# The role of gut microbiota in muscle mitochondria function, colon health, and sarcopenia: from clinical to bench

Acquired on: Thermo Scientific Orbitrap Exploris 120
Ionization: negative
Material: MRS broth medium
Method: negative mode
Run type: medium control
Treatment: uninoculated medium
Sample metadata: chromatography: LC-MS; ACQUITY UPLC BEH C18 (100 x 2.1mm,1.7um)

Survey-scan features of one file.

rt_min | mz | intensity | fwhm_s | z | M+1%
2.29 | 570.3 | 9.6e4 | 15 | - | -
2.29 | 394.2 | 9.4e4 | 11 | - | -
2.29 | 562.3 | 9.2e4 | 5 | - | -
2.29 | 499.2 | 4.6e4 | 7 | - | -
2.30 | 254.1 | 2.6e5 | 3 | - | -
2.30 | 183.1 | 2.3e5 | 4 | - | -
2.30 | 253.1 | 2.2e5 | 7 | - | -
2.30 | 218.1 | 1.8e5 | 9 | - | -
2.30 | 468.2 | 1.3e5 | 4 | - | -
2.30 | 579.3 | 7.2e4 | 3 | - | -
2.30 | 206.1 | 6.8e4 | 3 | - | -
2.30 | 253.2 | 4.6e4 | 10 | - | -
2.31 | 174.1 | 6.9e5 | 3 | - | -
2.31 | 270.1 | 2.1e5 | 5 | - | -
2.31 | 214.1 | 2.0e5 | 3 | - | -
2.31 | 302.1 | 1.8e5 | 3 | - | -
2.31 | 455.3 | 1.6e5 | 7 | - | -
2.31 | 350.2 | 1.5e5 | 7 | - | -
2.31 | 204.1 | 1.5e5 | 3 | - | -
2.31 | 399.3 | 1.2e5 | 5 | - | -
2.31 | 325.1 | 9.0e4 | 3 | - | -
2.31 | 500.3 | 5.6e4 | 5 | - | -
2.32 | 303.1 | 7.3e5 | 3 | - | -
2.32 | 317.1 | 6.7e5 | 3 | 1 | 11
2.32 | 444.2 | 3.7e5 | 5 | - | -
2.32 | 887.5 | 3.2e5 | 6 | 1 | 65
2.32 | 248.1 | 2.1e5 | 3 | - | -
2.32 | 414.2 | 1.6e5 | 3 | - | -
2.32 | 192.0 | 1.3e5 | 6 | - | -
2.32 | 412.2 | 8.8e4 | 4 | - | -
2.32 | 297.2 | 6.8e4 | 5 | - | -
2.32 | 447.2 | 4.8e4 | 3 | - | -
2.33 | 213.0 | 7.4e5 | 3 | - | -
2.33 | 167.0 | 3.2e5 | 3 | - | -
2.33 | 159.0 | 2.3e5 | 4 | - | -
2.33 | 123.1 | 2.1e5 | 3 | - | -
2.33 | 238.1 | 1.4e5 | 4 | - | -
2.33 | 278.1 | 9.5e4 | 4 | - | -
2.33 | 249.1 | 9.2e4 | 6 | - | -
2.33 | 510.3 | 7.4e4 | 5 | - | -
2.33 | 282.2 | 4.8e4 | 5 | - | -
2.35 | 216.9 | 1.6e6 | 3 | - | -
2.35 | 362.1 | 4.1e5 | 3 | - | -
2.35 | 218.9 | 2.3e5 | 3 | - | -
2.35 | 653.4 | 1.0e5 | 4 | - | -
2.35 | 516.3 | 6.2e4 | 3 | - | -
2.35 | 536.3 | 5.1e4 | 5 | - | -
2.35 | 614.3 | 4.7e4 | 3 | - | -
2.36 | 558.3 | 6.0e5 | 3 | 1 | 30
2.36 | 170.1 | 5.7e5 | 3 | - | -
2.36 | 176.0 | 3.3e5 | 5 | - | -
2.36 | 200.1 | 2.7e5 | 4 | - | -
2.36 | 189.0 | 1.5e5 | 9 | - | -
2.36 | 457.2 | 1.4e5 | 2 | - | -
2.36 | 329.2 | 1.1e5 | 3 | - | -
2.36 | 364.2 | 1.1e5 | 3 | - | -
2.36 | 528.3 | 8.2e4 | 3 | - | -
2.36 | 477.3 | 7.1e4 | 3 | - | -
2.36 | 503.2 | 6.7e4 | 3 | - | -
2.36 | 473.2 | 5.6e4 | 9 | - | -
2.36 | 720.4 | 4.5e4 | 5 | - | -
2.37 | 221.1 | 1.3e6 | 3 | 1 | 12
2.37 | 359.1 | 3.7e5 | 3 | 1 | 15
2.37 | 160.1 | 3.6e5 | 5 | - | -
2.37 | 198.1 | 3.5e5 | 4 | - | -
2.37 | 212.1 | 2.5e5 | 5 | - | -
2.37 | 459.2 | 2.1e5 | 3 | - | -
2.37 | 100.0 | 1.6e5 | 5 | - | -
2.37 | 532.3 | 1.3e5 | 5 | 1 | 27
2.37 | 463.3 | 1.3e5 | 3 | - | -
2.37 | 485.3 | 1.2e5 | 3 | - | -
2.37 | 515.2 | 6.1e4 | 4 | - | -
2.38 | 187.1 | 1.4e6 | 4 | - | -
2.38 | 312.2 | 1.2e6 | 3 | 1 | 14
2.38 | 161.0 | 8.2e5 | 4 | - | -
2.38 | 544.3 | 2.4e5 | 3 | 1 | 34
2.38 | 375.2 | 1.8e5 | 3 | - | -
2.38 | 518.3 | 1.7e5 | 4 | 1 | 37
2.38 | 295.1 | 9.6e4 | 4 | - | -
2.38 | 348.1 | 9.4e4 | 3 | - | -
2.38 | 438.2 | 7.8e4 | 2 | - | -
2.38 | 613.4 | 5.6e4 | 6 | - | -
2.39 | 642.4 | 1.1e6 | 3 | 1 | 32
2.39 | 229.1 | 6.7e5 | 4 | - | -
2.39 | 431.2 | 6.4e5 | 3 | 1 | 22
2.39 | 249.1 | 6.3e5 | 3 | - | -
2.39 | 425.2 | 4.1e5 | 6 | - | -
2.39 | 452.3 | 3.4e5 | 3 | 1 | 26
2.39 | 486.3 | 1.5e5 | 6 | - | -
2.39 | 548.3 | 1.2e5 | 3 | - | -
2.39 | 472.3 | 1.2e5 | 3 | - | -
2.39 | 475.2 | 5.4e4 | 7 | - | -
2.40 | 300.2 | 1.9e6 | 7 | 1 | 16
2.40 | 109.0 | 3.3e5 | 4 | - | -
2.40 | 346.1 | 1.7e5 | 3 | 1 | 23
2.40 | 500.3 | 1.5e5 | 7 | - | -
2.40 | 415.2 | 1.2e5 | 9 | - | -
2.40 | 601.3 | 7.8e4 | 6 | - | -
2.40 | 413.2 | 6.1e4 | 6 | - | -
2.41 | 173.1 | 4.3e5 | 4 | - | -
2.41 | 223.1 | 2.9e5 | 4 | - | -
2.41 | 199.1 | 2.4e5 | 11 | - | -
2.41 | 593.3 | 1.6e5 | 4 | 1 | 33
2.41 | 393.2 | 1.3e5 | 7 | - | -
2.41 | 478.2 | 1.2e5 | 3 | - | -
2.41 | 379.2 | 9.5e4 | 6 | - | -
2.41 | 607.3 | 5.0e4 | 3 | - | -
2.42 | 439.2 | 7.2e5 | 4 | 1 | 30
2.42 | 365.1 | 3.8e5 | 7 | - | -
2.42 | 203.1 | 2.7e5 | 4 | - | -
2.42 | 377.1 | 2.3e5 | 3 | - | -
2.42 | 494.2 | 2.2e5 | 3 | 1 | 22
2.42 | 336.1 | 2.2e5 | 3 | - | -
2.42 | 276.1 | 1.5e5 | 4 | - | -
2.42 | 583.3 | 1.1e5 | 3 | - | -
2.42 | 363.1 | 9.5e4 | 4 | - | -
2.42 | 579.3 | 7.1e4 | 7 | - | -
2.42 | 569.3 | 6.3e4 | 6 | - | -
2.42 | 369.1 | 4.8e4 | 4 | - | -
2.43 | 272.2 | 2.9e5 | 5 | - | -
2.43 | 320.2 | 2.6e5 | 3 | 1 | 19
2.43 | 208.0 | 9.9e4 | 4 | - | -
2.43 | 353.2 | 7.3e4 | 5 | - | -
2.45 | 557.3 | 1.1e6 | 3 | 1 | 30
2.45 | 262.1 | 3.6e5 | 7 | - | -
2.45 | 443.2 | 1.9e5 | 3 | - | -
2.45 | 546.3 | 1.3e5 | 5 | - | -
2.45 | 600.3 | 1.3e5 | 4 | - | -
2.45 | 304.1 | 1.2e5 | 4 | - | -
2.45 | 395.2 | 9.2e4 | 3 | - | -
2.45 | 641.3 | 7.7e4 | 3 | - | -
2.46 | 183.1 | 7.5e5 | 3 | - | -
2.46 | 210.1 | 7.3e5 | 13 | - | -
2.46 | 178.0 | 5.9e5 | 10 | - | -
2.46 | 512.2 | 5.9e5 | 3 | - | -
2.46 | 429.2 | 4.3e5 | 3 | - | -
2.46 | 540.3 | 4.2e5 | 3 | 1 | 31
2.46 | 347.1 | 3.3e5 | 3 | - | -
2.46 | 477.2 | 3.0e5 | 3 | - | -
2.46 | 544.3 | 2.9e5 | 3 | - | -
2.46 | 633.3 | 2.7e5 | 3 | 1 | 26
2.46 | 247.1 | 2.6e5 | 3 | - | -
2.46 | 619.3 | 2.6e5 | 3 | 1 | 43
2.46 | 427.1 | 2.5e5 | 3 | 1 | 21
2.46 | 305.1 | 2.5e5 | 8 | - | -
2.46 | 290.1 | 2.5e5 | 3 | - | -
2.46 | 291.1 | 2.1e5 | 5 | - | -
2.46 | 490.2 | 1.8e5 | 4 | - | -
2.46 | 599.3 | 1.3e5 | 3 | - | -
2.46 | 511.2 | 6.8e4 | 3 | - | -
2.46 | 585.3 | 6.3e4 | 5 | - | -
2.46 | 517.2 | 6.2e4 | 3 | - | -
2.46 | 288.1 | 6.0e4 | 5 | - | -
2.47 | 284.1 | 1.5e6 | 7 | 1 | 15
2.47 | 306.1 | 4.0e5 | 9 | - | -
2.47 | 271.1 | 3.9e5 | 5 | - | -
2.47 | 308.1 | 1.2e5 | 4 | - | -
2.47 | 471.2 | 1.1e5 | 5 | - | -
2.47 | 554.3 | 8.9e4 | 5 | - | -
2.47 | 418.2 | 6.4e4 | 3 | - | -
2.48 | 296.1 | 1.3e6 | 5 | 1 | 11
2.48 | 287.1 | 1.5e5 | 6 | - | -
2.48 | 417.2 | 1.4e5 | 3 | - | -
2.48 | 479.2 | 1.1e5 | 5 | - | -
2.48 | 641.1 | 5.5e4 | 27 | - | -
2.48 | 611.3 | 4.6e4 | 3 | - | -
2.49 | 184.1 | 5.7e5 | 4 | - | -
2.49 | 196.1 | 3.3e5 | 3 | - | -
2.49 | 349.1 | 1.8e5 | 7 | - | -
2.49 | 553.3 | 6.8e4 | 3 | - | -
2.50 | 174.1 | 1.7e6 | 6 | 1 | 11
2.50 | 381.1 | 1.2e6 | 5 | 1 | 13
2.50 | 274.1 | 5.4e5 | 3 | - | -
2.50 | 745.4 | 2.8e5 | 3 | 1 | 48
2.50 | 278.1 | 1.3e5 | 6 | - | -
2.50 | 484.3 | 8.1e4 | 5 | - | -
2.51 | 468.2 | 1.5e6 | 6 | 1 | 20
2.51 | 326.2 | 1.0e6 | 8 | - | -
2.51 | 373.1 | 6.5e5 | 4 | - | -
2.51 | 380.1 | 3.4e5 | 5 | - | -
2.51 | 454.2 | 3.2e5 | 3 | - | -
2.51 | 354.1 | 2.3e5 | 7 | - | -
2.51 | 491.2 | 1.4e5 | 5 | - | -
2.51 | 644.4 | 9.9e4 | 4 | - | -
2.51 | 269.2 | 9.3e4 | 7 | - | -
2.52 | 357.1 | 1.8e6 | 9 | 1 | 14
2.52 | 464.2 | 6.9e5 | 7 | 1 | 22
2.52 | 223.1 | 6.4e5 | 3 | - | -
2.52 | 486.3 | 2.5e5 | 5 | - | -
2.52 | 205.1 | 2.5e5 | 7 | - | -
2.52 | 351.1 | 1.2e5 | 4 | - | -
2.52 | 159.0 | 1.2e5 | 11 | - | -
2.52 | 140.0 | 7.6e4 | 11 | - | -
2.52 | 1077.6 | 5.6e4 | 5 | - | -
2.53 | 513.3 | 4.6e5 | 9 | - | -
2.53 | 414.1 | 4.5e5 | 4 | - | -
2.53 | 361.1 | 4.2e5 | 5 | - | -
2.53 | 438.3 | 3.1e5 | 4 | - | -
2.53 | 260.1 | 2.5e5 | 7 | - | -
2.53 | 264.0 | 1.8e5 | 3 | - | -
